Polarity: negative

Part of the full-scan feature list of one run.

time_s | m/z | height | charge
522 | 101.939 | 1.3e1 | -
522 | 172.870 | 1.1e1 | -
522 | 205.846 | 1.0e1 | -
522 | 270.863 | 5.1e0 | -
522 | 260.862 | 4.1e0 | -
523 | 117.930 | 2.8e1 | -
523 | 217.864 | 1.0e1 | -
523 | 205.836 | 7.1e0 | -
523 | 215.869 | 9.1e0 | -
524 | 206.976 | 1.9e1 | -
524 | 134.988 | 1.5e1 | -
525 | 125.871 | 2.3e1 | -
525 | 134.891 | 1.7e1 | -
525 | 183.013 | 1.3e1 | -
525 | 118.935 | 1.1e1 | -
525 | 207.833 | 8.1e0 | -
525 | 141.869 | 7.1e0 | -
527 | 114.936 | 1.5e1 | -
527 | 123.906 | 9.1e0 | -
527 | 216.857 | 7.7e0 | -
527 | 188.892 | 6.1e0 | -
527 | 205.905 | 3.0e0 | -
528 | 117.927 | 2.3e1 | -
528 | 173.872 | 1.9e1 | -
528 | 178.978 | 1.0e1 | -
528 | 101.938 | 9.1e0 | -
529 | 125.928 | 1.6e1 | -
529 | 137.008 | 3.5e1 | -
529 | 197.811 | 8.4e0 | -
529 | 157.871 | 7.6e0 | -
529 | 207.832 | 5.1e0 | -
530 | 218.862 | 1.5e1 | -
530 | 141.869 | 1.2e1 | -
530 | 168.834 | 5.1e0 | -
531 | 126.876 | 3.0e0 | -
532 | 127.870 | 2.2e1 | -
532 | 101.943 | 1.0e1 | -
532 | 146.941 | 1.8e1 | -
532 | 144.921 | 1.6e1 | -
533 | 129.875 | 4.1e0 | -
